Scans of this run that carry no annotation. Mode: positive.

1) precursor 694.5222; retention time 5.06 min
694.5148 999
579.5334 177
492.4787 69
664.9823 61
474.4684 60
654.4192 31
448.7792 17
610.3826 13
280.2629 10
475.4773 10
628.4010 8
602.9760 7

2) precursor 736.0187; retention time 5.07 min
736.0117 999
677.5538 888
697.5216 728
706.0032 719
698.5327 683
675.5350 439
184.0744 345
618.1732 293
514.4669 267
459.7748 252
705.5190 202
638.4438 198
445.2236 182
699.5330 166
714.4429 126
638.4648 119
706.5248 115
676.4479 102
678.5077 82
676.5320 82
676.4717 79
618.2328 78

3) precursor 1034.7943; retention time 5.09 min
697.5240 999
1034.7897 708
638.4501 143
698.5328 43
514.4623 41

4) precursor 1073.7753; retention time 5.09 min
697.5273 999
1073.7894 681
1042.7812 283
698.5173 214
699.5441 197
638.4468 102
514.4601 102
776.4653 98
698.5534 52
1055.7872 51
682.5645 41
675.5507 41

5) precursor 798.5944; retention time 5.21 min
391.2841 999
149.0238 170
184.0728 110
279.1605 95
167.0328 68
780.5656 61
261.1504 42

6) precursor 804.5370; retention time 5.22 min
804.5433 999
414.2712 338
413.2669 317
184.0733 96
703.5731 89
702.5549 31
742.5038 28
773.5224 20
724.5301 20
714.4939 20
185.0742 18
701.5709 18
774.0066 15
540.4703 14

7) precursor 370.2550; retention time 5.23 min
370.2566 999
361.2522 252
162.9474 185
262.2535 140
353.3412 125
222.0193 71
184.0804 29
88.1147 27
307.3399 23
118.9212 20
136.9296 17
105.0674 16
361.7536 15
111.1206 14
121.1058 12
77.0417 12
91.0588 12
102.1304 11
93.0709 10

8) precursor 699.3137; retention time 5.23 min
184.0753 999
697.5317 821
639.1683 580
640.4721 482
516.4606 412
682.2267 271
682.4313 203
664.4480 200
640.4996 197
682.3937 169
675.5411 135

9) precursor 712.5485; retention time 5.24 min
701.5599 999
184.0738 266
664.4669 243
540.4766 155
702.5566 61

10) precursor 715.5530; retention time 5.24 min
715.5620 999
707.5685 973
664.4698 254
540.4689 207
648.4997 203
184.0752 121
524.5186 98
665.4644 81
524.4963 63
706.5776 63
708.5729 51
664.4948 51

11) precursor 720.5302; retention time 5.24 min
720.5353 999
621.3469 83
690.9936 59
518.4919 56
184.0724 54
500.4831 53
680.4419 31
461.7936 17
280.2647 12
636.4215 11
262.2505 11
100.1119 10
185.0784 10
691.4933 8
718.2387 8
540.5113 8
346.0204 7
519.4981 6

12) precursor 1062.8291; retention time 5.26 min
701.5601 999
723.5406 779
724.5414 206
184.0748 91
664.4686 87
540.4793 77
702.5699 56

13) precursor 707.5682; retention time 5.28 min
707.5643 999
648.4929 208
524.5013 112
184.0730 16
494.4881 15
500.4831 11

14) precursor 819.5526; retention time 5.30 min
819.5493 999
219.1742 217
566.3492 168
784.5160 157
220.1773 150
565.3469 135
690.4000 103
746.4630 80
634.3364 71
429.2404 60
564.3395 43
633.3359 41
347.1809 40
689.3992 38
217.1578 37
221.1806 35
346.1774 34
218.1625 27
348.1809 17
723.5475 16
745.4621 15
578.2755 13

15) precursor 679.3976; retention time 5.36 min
184.0742 999
185.0747 289
59.0628 266
186.0775 111
621.3531 99
125.0000 43
621.3311 40

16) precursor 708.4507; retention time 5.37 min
88.1129 999
621.3482 373
184.0710 148
488.4892 131
525.5057 78
649.4800 77
506.4902 66

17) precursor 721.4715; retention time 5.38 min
184.0734 999
721.4749 998
653.4432 131
622.3477 103

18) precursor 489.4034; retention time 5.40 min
489.4033 999
59.0634 139
472.3371 54
317.0996 40
99.0921 30
204.9796 14

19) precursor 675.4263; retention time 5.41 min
675.4227 999
184.0728 239
615.1948 37
657.5504 21
617.1675 20

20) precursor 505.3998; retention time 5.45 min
505.4017 999
59.0628 409
392.2381 34
165.0863 19

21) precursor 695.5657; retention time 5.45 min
580.5398 999
636.4924 869
512.5018 618
482.4928 77
488.4883 57

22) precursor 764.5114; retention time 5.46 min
752.5227 999
593.4559 202
753.5248 180
693.4558 162
717.4556 146
579.5294 146
184.0737 140
569.4601 124
581.4647 115
617.1841 115
705.4416 111
413.2613 110
730.5402 95
694.4534 79
623.4980 78
677.5651 75
711.5434 70
581.4385 66
754.5441 52
754.5193 50
575.5013 50
751.5771 50

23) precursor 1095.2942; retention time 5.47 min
1095.3016 999
711.5389 322
749.5519 253
752.5118 180
690.4865 113
712.5477 103
753.5347 77
606.2416 72
730.5029 61
730.5373 59
753.5133 43
741.5447 35
184.0784 34
777.5195 27
569.4573 23
652.4692 23
837.4904 22
790.5264 22
754.5219 21
744.5746 21
723.5319 21
713.5439 21

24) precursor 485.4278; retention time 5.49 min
485.4276 999
59.0633 343
450.4335 48
398.2695 27
468.4191 19
463.7601 19

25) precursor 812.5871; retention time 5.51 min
754.5336 999
184.0726 118
752.5165 68

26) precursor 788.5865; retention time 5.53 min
730.5364 999
788.5850 349
184.0732 127

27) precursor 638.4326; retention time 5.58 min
638.4320 999
621.3087 387
88.1136 286
509.1848 77
565.2483 57
453.1238 19
335.1766 15

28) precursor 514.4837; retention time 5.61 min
514.4800 999
88.1133 553
100.1103 33

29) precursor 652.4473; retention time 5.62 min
652.4422 999
102.1291 234
635.3667 222
551.3154 97
262.1183 17
635.3362 17
149.0307 13
261.0967 13
100.1095 11

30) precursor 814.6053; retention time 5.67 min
756.5526 999
184.0727 120
755.4581 94
631.4667 80

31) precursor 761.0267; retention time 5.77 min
761.0353 999
703.5741 601
184.0727 165
524.3122 65
478.3327 47
632.9195 47

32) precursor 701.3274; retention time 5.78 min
184.0730 999
684.4722 272
549.4119 131
550.4155 94

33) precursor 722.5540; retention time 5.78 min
722.5483 999
693.0118 62
502.4998 62
520.5089 60
184.0721 34
682.4458 22
462.7982 17
280.2626 12
693.5191 6
503.4931 6
521.5216 6
264.2683 5

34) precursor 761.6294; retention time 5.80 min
703.5736 999
184.0734 232
761.6227 194

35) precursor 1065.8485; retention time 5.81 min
703.5726 999
725.5564 660
1065.8468 400
184.0735 142
666.4830 132
782.5657 101

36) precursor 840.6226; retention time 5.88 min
782.5683 999
840.6117 320
184.0738 108

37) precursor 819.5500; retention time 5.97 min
732.5529 999
184.0729 195

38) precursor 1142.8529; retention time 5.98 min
1142.8384 999
751.5706 311
828.5421 192
752.5782 144
727.5623 135
829.5450 123
627.5349 123
728.5897 122
739.5670 53
725.5778 51
725.5377 48
829.5912 40
806.5566 34
769.4921 33
1139.1705 33
668.5035 31
806.5992 25
753.5797 24
692.5062 20
726.5775 20
692.4834 19
754.5572 19

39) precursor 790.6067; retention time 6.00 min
732.5533 999
369.3508 560
184.0735 234
404.3886 202
649.5179 83

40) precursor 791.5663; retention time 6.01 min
791.5757 999
733.5558 740
369.3517 293
370.3553 291
184.0739 177
405.3910 143
404.3902 120
650.5203 95
754.5300 60
732.5551 54

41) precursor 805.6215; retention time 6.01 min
805.6172 999
184.0729 234
782.5715 27
746.4767 27
622.4868 25
414.2719 20
413.2716 20
600.5084 14
622.5035 10
803.0487 10
745.4681 9

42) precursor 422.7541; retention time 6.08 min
367.1967 999
419.2543 87
86.0982 46
295.1975 46

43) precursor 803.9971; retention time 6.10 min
745.4769 999
621.4838 939
783.5721 564
782.5700 562
184.0728 504
758.5712 270
784.5768 269
599.5036 96
185.0769 49

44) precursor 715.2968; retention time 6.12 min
574.4829 999
184.0711 439
600.4938 405
564.3831 98
600.5279 51

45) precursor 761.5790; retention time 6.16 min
761.5751 999
184.0728 258
185.0760 131
186.0773 105
187.0803 16
759.1469 14

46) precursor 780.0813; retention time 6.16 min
759.5682 999
758.5668 692
184.0730 589
760.5748 554
721.4759 209
597.4813 164
185.0767 77
575.4963 41

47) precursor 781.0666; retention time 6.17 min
721.4728 999
597.4866 901
722.4758 859
184.0728 710
760.5753 692
598.4861 596
759.5742 497
758.5652 477
761.5775 442
575.4988 193
576.5106 159
146.9834 142
621.4633 62
760.6197 60

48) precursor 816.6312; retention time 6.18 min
758.5689 999
184.0730 137

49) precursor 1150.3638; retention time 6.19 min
758.5661 999
759.5708 849
782.5682 477
783.5721 467
760.5732 259
781.5592 145
784.5750 131
184.0737 105
780.5522 91

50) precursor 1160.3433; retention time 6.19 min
780.5524 999
1160.3354 814
758.5689 667
804.5500 552
782.5723 325
781.5513 300
721.4766 139
805.5631 85
184.0737 77
745.4844 59
768.5870 55
759.5773 51
783.5530 46

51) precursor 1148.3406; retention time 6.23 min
780.5472 999
758.5675 930
1148.3342 472
781.5540 91
184.0725 89
784.5847 50
746.5613 41

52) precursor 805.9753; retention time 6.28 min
785.5873 999
784.5846 706
786.5897 470
184.0734 436
747.4930 89
623.5005 83
185.0769 46

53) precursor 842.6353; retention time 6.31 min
784.5837 999
842.6326 340
184.0733 120

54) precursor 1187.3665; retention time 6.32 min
806.5652 999
784.5795 795
1187.3588 462
785.5885 157
807.5754 150
808.5847 116
184.0726 69
809.5728 59
759.5820 42
747.4911 40

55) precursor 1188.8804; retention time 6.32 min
784.5848 999
808.5834 523
785.5882 505
809.5880 240
807.5704 212
806.5653 174
786.5905 108
184.0733 106

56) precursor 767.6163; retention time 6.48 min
184.0735 999
626.5234 513
185.0765 267
527.3306 55
765.1264 49

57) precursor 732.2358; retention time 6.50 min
184.0729 999
185.0761 252
714.5988 71

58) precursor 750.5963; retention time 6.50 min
386.2771 999
387.2798 800
609.5175 629
184.0735 496
385.2738 486
365.2655 465
364.2616 303
366.2667 220
732.5216 87
510.2898 74
509.2829 53
608.5103 53
607.5091 46

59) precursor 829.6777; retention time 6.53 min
829.6713 999
742.5718 418
184.0733 236
771.6000 229
770.5977 38

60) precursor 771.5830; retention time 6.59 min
760.5828 999
184.0730 659
723.4924 149
185.0759 112
761.5867 108
599.4980 100

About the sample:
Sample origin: Homo sapiens
Clinical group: scleroderma with PAH
Method: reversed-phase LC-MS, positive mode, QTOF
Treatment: rest
Material: plasma
Title: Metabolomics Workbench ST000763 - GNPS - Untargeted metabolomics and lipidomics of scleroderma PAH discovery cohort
